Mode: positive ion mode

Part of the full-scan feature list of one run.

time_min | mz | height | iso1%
13.29 | 158.005 | 4.9e1 | -
13.29 | 394.351 | 3.2e1 | -
13.29 | 102.130 | 3.0e1 | -
13.30 | 186.977 | 6.3e1 | -
13.30 | 165.988 | 3.9e1 | -
13.31 | 410.366 | 5.6e1 | -
13.31 | 408.370 | 3.3e1 | -
13.31 | 614.503 | 3.2e1 | -
13.32 | 484.390 | 6.2e1 | -
13.32 | 454.387 | 3.4e1 | -
13.32 | 572.449 | 3.2e1 | -
13.33 | 223.993 | 5.4e1 | -
13.33 | 484.385 | 4.7e1 | -
13.33 | 526.428 | 4.5e1 | -
13.33 | 702.543 | 3.4e1 | -
13.34 | 182.967 | 1.0e2 | -
13.34 | 153.956 | 3.9e1 | -
13.35 | 140.998 | 5.2e1 | -
13.35 | 424.372 | 5.0e1 | -
13.36 | 156.992 | 3.5e1 | -
13.37 | 570.460 | 3.7e1 | -
13.42 | 186.980 | 6.7e1 | -
13.42 | 396.355 | 5.3e1 | -
13.42 | 482.410 | 4.3e1 | -
13.43 | 528.424 | 4.8e1 | -
13.43 | 454.381 | 4.3e1 | -
13.44 | 141.960 | 5.0e1 | -
13.44 | 468.381 | 3.8e1 | -
13.45 | 572.460 | 3.4e1 | -
13.45 | 113.017 | 4.1e1 | -
13.45 | 335.284 | 3.7e1 | -
13.46 | 102.510 | 5.5e1 | -
13.46 | 156.996 | 3.4e1 | -
13.47 | 614.496 | 4.7e1 | -
13.47 | 425.227 | 3.3e1 | -
13.48 | 154.974 | 5.3e1 | -
13.48 | 424.384 | 5.1e1 | -
13.48 | 639.297 | 5.0e1 | -
13.48 | 158.005 | 4.8e1 | -
13.48 | 151.955 | 4.5e1 | -
13.48 | 572.449 | 4.4e1 | -
13.49 | 182.967 | 1.0e2 | -
13.49 | 440.363 | 6.4e1 | -
13.49 | 408.368 | 3.4e1 | -
13.51 | 658.526 | 4.4e1 | -
13.53 | 438.385 | 3.5e1 | -
13.54 | 149.027 | 3.5e1 | -
13.54 | 142.991 | 3.1e1 | -
13.54 | 412.391 | 3.1e1 | -
13.55 | 484.391 | 6.1e1 | -
13.55 | 422.382 | 5.0e1 | -
13.56 | 151.952 | 3.5e1 | -
13.56 | 141.988 | 5.9e1 | -
13.56 | 423.355 | 3.2e1 | -
13.57 | 396.355 | 5.0e1 | -
13.59 | 143.962 | 5.5e1 | -
13.59 | 878.657 | 3.3e1 | -
13.59 | 380.333 | 3.2e1 | -
13.60 | 440.360 | 5.6e1 | -
13.60 | 424.386 | 5.4e1 | 36
13.60 | 498.401 | 3.0e1 | -
13.61 | 410.370 | 6.9e1 | -
13.62 | 454.386 | 3.8e1 | -
13.62 | 556.449 | 3.1e1 | -
13.63 | 448.399 | 3.1e1 | -
13.64 | 223.991 | 7.5e1 | -
13.64 | 329.165 | 6.8e1 | -
13.64 | 639.289 | 4.5e1 | 59
13.64 | 458.173 | 3.6e1 | -
13.65 | 182.970 | 1.1e2 | -
13.65 | 425.222 | 4.8e1 | -
13.65 | 512.420 | 3.7e1 | -
13.66 | 403.238 | 1.1e2 | -
13.66 | 151.957 | 3.9e1 | -
13.66 | 436.401 | 3.8e1 | -
13.66 | 153.962 | 3.8e1 | -
13.67 | 468.390 | 4.0e1 | -
13.70 | 186.981 | 7.1e1 | -
13.70 | 422.388 | 3.6e1 | -
13.70 | 498.409 | 3.1e1 | -
13.71 | 151.954 | 3.8e1 | -
13.72 | 703.561 | 3.7e1 | -
13.73 | 424.386 | 5.5e1 | -
13.73 | 454.381 | 4.7e1 | -
13.73 | 512.428 | 4.6e1 | -
13.75 | 614.489 | 6.0e1 | -
13.75 | 113.967 | 4.4e1 | -
13.75 | 313.909 | 3.0e1 | -
13.76 | 424.379 | 6.8e1 | -
13.76 | 572.447 | 3.6e1 | -
13.76 | 335.284 | 3.6e1 | -
13.77 | 223.994 | 7.4e1 | -
13.77 | 834.627 | 5.6e1 | -
13.78 | 440.363 | 6.3e1 | -
13.78 | 528.424 | 5.1e1 | -
13.78 | 454.379 | 4.2e1 | -
13.78 | 878.651 | 3.7e1 | 56
13.78 | 156.996 | 3.6e1 | -
13.80 | 512.413 | 4.3e1 | -
13.80 | 747.579 | 4.1e1 | -
13.80 | 158.008 | 3.7e1 | -
13.80 | 103.508 | 3.6e1 | -
13.80 | 600.474 | 3.2e1 | -
13.81 | 468.403 | 3.9e1 | -
13.81 | 153.958 | 3.8e1 | -
13.83 | 115.968 | 5.1e1 | -
13.83 | 448.392 | 3.6e1 | -
13.84 | 556.447 | 4.1e1 | -
13.84 | 512.421 | 3.5e1 | -
13.84 | 439.399 | 3.2e1 | -
13.85 | 380.336 | 3.6e1 | -
13.87 | 424.384 | 7.2e1 | -
13.88 | 158.968 | 5.0e1 | -
13.88 | 394.352 | 3.5e1 | -
13.89 | 747.580 | 4.5e1 | -
13.89 | 878.662 | 3.0e1 | 53
13.90 | 615.496 | 4.8e1 | -
13.90 | 542.441 | 4.1e1 | -
13.90 | 571.474 | 3.5e1 | -
13.90 | 462.410 | 3.0e1 | -
13.91 | 186.982 | 6.9e1 | -
13.92 | 141.986 | 5.8e1 | -
13.92 | 572.456 | 4.5e1 | -
13.92 | 158.005 | 3.2e1 | -
13.93 | 746.574 | 9.8e1 | -
13.93 | 408.367 | 4.8e1 | 39
13.93 | 628.512 | 3.5e1 | -
13.94 | 149.957 | 7.3e1 | -
13.94 | 790.603 | 7.1e1 | 56
13.94 | 165.993 | 3.7e1 | -
13.96 | 703.554 | 4.8e1 | -
13.96 | 394.354 | 4.2e1 | -
13.97 | 616.489 | 3.4e1 | -
13.97 | 425.390 | 3.0e1 | -
13.98 | 464.424 | 3.1e1 | -
13.99 | 438.394 | 9.1e1 | -
13.99 | 396.348 | 3.7e1 | -
14.00 | 702.549 | 1.1e2 | -
14.00 | 101.073 | 6.1e1 | -
14.00 | 243.885 | 3.3e1 | -
14.00 | 716.558 | 3.1e1 | -
14.00 | 615.503 | 5.3e1 | -
14.00 | 659.520 | 5.1e1 | -
14.00 | 571.476 | 4.6e1 | -
14.00 | 584.482 | 3.9e1 | -
14.00 | 115.966 | 3.3e1 | -
14.00 | 448.395 | 3.2e1 | -
14.01 | 223.992 | 7.9e1 | -
14.01 | 241.887 | 3.1e1 | -
14.02 | 703.560 | 4.9e1 | -
14.02 | 556.457 | 3.5e1 | 46
14.02 | 313.908 | 3.1e1 | -
14.03 | 746.584 | 8.6e1 | -
14.04 | 528.416 | 5.6e1 | -
14.04 | 408.366 | 5.6e1 | -
14.04 | 496.435 | 4.7e1 | -
14.05 | 366.331 | 5.0e1 | -
14.05 | 450.410 | 4.8e1 | -
14.05 | 512.419 | 4.7e1 | -
14.05 | 482.416 | 7.8e1 | -
14.05 | 284.914 | 3.8e1 | -
14.05 | 571.465 | 3.7e1 | -
14.05 | 151.954 | 3.5e1 | -
14.06 | 484.389 | 7.0e1 | -
14.06 | 165.990 | 4.3e1 | -
14.07 | 440.369 | 7.2e1 | -
14.07 | 512.427 | 4.2e1 | -
14.07 | 380.338 | 3.7e1 | -
14.08 | 527.446 | 4.0e1 | -
14.08 | 421.356 | 3.4e1 | -
14.08 | 102.131 | 3.1e1 | -
14.08 | 453.415 | 3.0e1 | -
14.08 | 791.604 | 3.0e1 | -
14.09 | 834.618 | 4.2e1 | -
14.09 | 529.435 | 3.6e1 | -
14.10 | 703.552 | 5.1e1 | -
14.11 | 466.437 | 3.0e1 | -
14.11 | 438.396 | 9.2e1 | -
14.11 | 436.399 | 4.5e1 | -
14.11 | 584.488 | 3.7e1 | -
14.12 | 241.889 | 3.6e1 | -
14.12 | 379.314 | 3.3e1 | -
14.13 | 615.493 | 6.1e1 | -
14.14 | 141.962 | 5.9e1 | -
14.14 | 153.958 | 4.2e1 | -
14.14 | 156.994 | 3.6e1 | -
14.15 | 154.972 | 4.0e1 | -
14.15 | 151.954 | 3.9e1 | -
14.16 | 186.982 | 7.6e1 | -
14.16 | 528.428 | 6.7e1 | -
14.16 | 335.282 | 4.2e1 | -
14.16 | 540.450 | 3.8e1 | -
14.16 | 453.426 | 3.3e1 | -
14.16 | 174.963 | 3.2e1 | -
14.16 | 661.239 | 9.0e1 | -
14.17 | 496.427 | 5.6e1 | 45
14.17 | 426.415 | 5.0e1 | -
14.17 | 366.328 | 4.4e1 | -
14.17 | 422.373 | 4.3e1 | -
14.17 | 423.357 | 3.8e1 | -
14.17 | 487.368 | 3.4e1 | -
14.17 | 672.517 | 3.0e1 | -
14.18 | 141.984 | 7.1e1 | -
14.19 | 659.529 | 5.1e1 | -
14.19 | 313.911 | 3.2e1 | -
14.20 | 340.360 | 3.2e1 | -
14.20 | 474.414 | 3.0e1 | -
14.21 | 483.408 | 3.5e1 | -
14.22 | 572.455 | 6.1e1 | -
14.22 | 498.404 | 4.5e1 | -
14.22 | 584.481 | 3.6e1 | -
14.22 | 454.392 | 5.2e1 | -
14.22 | 154.979 | 4.4e1 | -
14.22 | 527.443 | 4.1e1 | -
14.22 | 616.489 | 3.6e1 | -
14.22 | 448.401 | 3.5e1 | -
14.22 | 137.968 | 3.0e1 | -
14.23 | 661.238 | 1.2e2 | -
14.23 | 223.990 | 8.3e1 | 24
14.23 | 571.465 | 5.7e1 | -
14.23 | 476.424 | 3.8e1 | -
14.23 | 529.440 | 3.8e1 | -
14.24 | 356.393 | 5.9e1 | -
14.24 | 464.429 | 5.4e1 | -
14.24 | 678.271 | 4.6e1 | 38
14.24 | 422.382 | 4.2e1 | -
14.24 | 396.343 | 3.9e1 | -
14.24 | 443.341 | 3.8e1 | -
14.24 | 556.456 | 3.8e1 | -
14.24 | 340.363 | 3.8e1 | -
14.24 | 451.422 | 3.3e1 | -
14.25 | 436.390 | 4.0e1 | -
14.25 | 716.560 | 3.0e1 | -
14.26 | 424.383 | 6.7e1 | -
14.26 | 662.248 | 4.5e1 | -
14.26 | 243.885 | 3.4e1 | -
14.27 | 540.457 | 4.1e1 | -
14.27 | 600.476 | 3.5e1 | -
14.27 | 438.398 | 9.6e1 | -
14.27 | 512.418 | 4.2e1 | -
14.27 | 394.352 | 4.1e1 | -
14.27 | 628.507 | 3.4e1 | -
14.28 | 153.957 | 3.6e1 | -
14.28 | 628.515 | 3.3e1 | -
14.29 | 421.362 | 4.2e1 | -
14.31 | 614.497 | 1.1e2 | 44
14.31 | 528.423 | 7.0e1 | -
14.31 | 142.995 | 3.6e1 | -
14.31 | 672.537 | 3.5e1 | -
14.31 | 616.479 | 3.4e1 | -
14.31 | 462.407 | 3.1e1 | -
14.31 | 174.961 | 3.1e1 | -
14.32 | 466.442 | 4.4e1 | -
14.32 | 476.431 | 3.9e1 | -
14.32 | 492.463 | 3.1e1 | -
14.33 | 482.421 | 9.0e1 | -
14.33 | 790.602 | 4.6e1 | 58
14.33 | 284.919 | 4.3e1 | -
14.33 | 423.353 | 3.6e1 | -
14.33 | 412.394 | 3.4e1 | -
14.34 | 527.441 | 4.6e1 | -
14.34 | 540.445 | 3.3e1 | -
14.34 | 174.963 | 3.2e1 | -
14.34 | 530.471 | 3.1e1 | -
14.35 | 421.356 | 4.5e1 | -
14.35 | 453.419 | 3.9e1 | -
14.35 | 600.489 | 3.0e1 | -
14.36 | 468.403 | 4.7e1 | -
14.36 | 443.343 | 4.0e1 | -
14.36 | 145.958 | 3.9e1 | -
14.36 | 440.426 | 3.4e1 | -
14.36 | 436.400 | 3.3e1 | -
14.37 | 526.439 | 1.1e2 | -
14.37 | 158.972 | 3.8e1 | -
14.38 | 465.413 | 4.4e1 | -
14.38 | 151.954 | 3.4e1 | -
14.38 | 496.431 | 6.2e1 | -
14.38 | 659.518 | 4.2e1 | -
14.38 | 165.992 | 3.3e1 | -
14.38 | 284.913 | 3.1e1 | -
14.39 | 186.983 | 7.8e1 | -
14.39 | 410.366 | 6.5e1 | -
14.39 | 424.376 | 5.5e1 | -
14.40 | 408.371 | 6.6e1 | -
14.41 | 466.445 | 4.8e1 | -
14.41 | 426.414 | 3.6e1 | -
14.42 | 529.452 | 5.2e1 | -
14.42 | 450.408 | 4.5e1 | -
14.42 | 556.456 | 3.6e1 | -
14.42 | 380.336 | 3.5e1 | -
14.43 | 492.453 | 3.0e1 | -
14.44 | 571.480 | 4.2e1 | -
14.44 | 483.417 | 4.2e1 | -
14.45 | 394.352 | 4.3e1 | -
14.45 | 659.527 | 4.2e1 | -
14.45 | 421.359 | 3.8e1 | -
14.45 | 411.369 | 3.3e1 | -
14.46 | 452.415 | 9.7e1 | -
14.46 | 746.579 | 6.1e1 | -
14.46 | 571.470 | 4.9e1 | -
14.46 | 615.505 | 3.9e1 | -
14.46 | 165.991 | 3.8e1 | -
14.46 | 556.447 | 3.8e1 | -
14.46 | 703.553 | 3.0e1 | -
14.46 | 542.449 | 3.0e1 | -
14.47 | 141.964 | 6.3e1 | -
14.47 | 512.416 | 4.9e1 | -
14.47 | 480.461 | 3.3e1 | -
14.48 | 482.414 | 1.0e2 | -
14.48 | 528.424 | 7.6e1 | -
14.48 | 440.362 | 6.3e1 | -
14.48 | 478.440 | 4.5e1 | -
14.48 | 584.481 | 4.3e1 | -
14.48 | 655.290 | 3.2e1 | -
14.49 | 464.435 | 5.4e1 | -
14.49 | 527.447 | 4.2e1 | -
14.49 | 628.499 | 3.4e1 | -
14.49 | 672.543 | 3.3e1 | -
14.50 | 454.385 | 6.2e1 | -
14.50 | 464.425 | 5.0e1 | -
14.50 | 422.381 | 3.9e1 | -
14.51 | 408.366 | 7.1e1 | -
14.51 | 790.594 | 3.9e1 | -
14.51 | 284.916 | 3.8e1 | -
14.51 | 396.343 | 3.7e1 | -
14.51 | 441.415 | 3.3e1 | -
14.52 | 478.450 | 5.1e1 | 40
14.52 | 142.994 | 3.7e1 | -
14.52 | 313.915 | 3.5e1 | -
14.52 | 661.249 | 3.1e1 | -
14.53 | 468.388 | 4.5e1 | -
14.53 | 542.439 | 4.1e1 | -
14.53 | 158.970 | 3.7e1 | -
14.53 | 655.281 | 3.6e1 | 55
14.54 | 490.446 | 4.1e1 | -
14.54 | 615.496 | 3.9e1 | -
14.54 | 439.408 | 3.1e1 | -
14.55 | 379.315 | 3.4e1 | -
14.55 | 443.341 | 3.3e1 | -
14.55 | 506.468 | 3.2e1 | -
14.55 | 528.433 | 8.7e1 | -
14.55 | 427.392 | 4.5e1 | -
14.55 | 151.954 | 3.8e1 | -
14.55 | 504.456 | 3.3e1 | -
14.56 | 426.408 | 3.8e1 | -
14.56 | 462.414 | 3.5e1 | -
14.57 | 423.356 | 4.1e1 | -
14.57 | 149.026 | 3.9e1 | -
14.59 | 149.956 | 6.1e1 | -
14.59 | 424.383 | 5.5e1 | -
14.59 | 396.344 | 5.1e1 | -
14.59 | 158.966 | 3.8e1 | -
14.59 | 165.994 | 3.4e1 | -
14.60 | 141.985 | 8.0e1 | -
14.60 | 466.440 | 6.7e1 | -
14.60 | 476.426 | 5.1e1 | -
14.60 | 394.359 | 3.6e1 | -
14.60 | 428.425 | 3.6e1 | -
14.61 | 528.418 | 8.1e1 | -
14.61 | 141.960 | 5.8e1 | -
14.61 | 366.328 | 5.5e1 | -
14.61 | 674.485 | 3.8e1 | -
14.61 | 790.604 | 3.5e1 | -
14.62 | 542.444 | 5.0e1 | -
14.62 | 674.474 | 4.5e1 | -
14.62 | 590.577 | 3.1e1 | -
14.62 | 494.815 | 3.0e1 | -
14.63 | 529.453 | 5.4e1 | -
14.63 | 488.426 | 3.3e1 | -
14.63 | 550.536 | 3.2e1 | -
14.64 | 141.988 | 6.5e1 | -
14.64 | 480.455 | 5.3e1 | 50
14.64 | 530.468 | 4.6e1 | -
14.64 | 144.986 | 4.3e1 | -
14.64 | 508.493 | 3.2e1 | -
14.64 | 421.362 | 3.2e1 | -
14.65 | 450.405 | 4.7e1 | -
14.65 | 527.447 | 3.9e1 | -
14.65 | 518.478 | 3.3e1 | -
14.65 | 149.024 | 3.2e1 | -
14.66 | 115.968 | 4.6e1 | -
14.66 | 490.447 | 4.3e1 | -
14.66 | 174.963 | 3.5e1 | -
14.66 | 498.412 | 5.8e1 | -
14.66 | 401.290 | 4.0e1 | -
14.66 | 142.995 | 3.9e1 | -
14.66 | 495.460 | 3.2e1 | -
14.67 | 465.402 | 4.9e1 | -
14.67 | 313.914 | 3.7e1 | -
14.67 | 790.593 | 3.3e1 | -
14.67 | 286.913 | 3.2e1 | -
14.67 | 548.526 | 3.2e1 | -
14.68 | 496.433 | 5.7e1 | -
14.68 | 529.443 | 5.5e1 | -
14.68 | 572.452 | 5.5e1 | -
14.68 | 380.328 | 3.9e1 | -
14.69 | 556.457 | 5.5e1 | -
14.69 | 408.371 | 5.1e1 | -
14.69 | 453.419 | 4.5e1 | -
14.70 | 637.318 | 1.2e2 | -
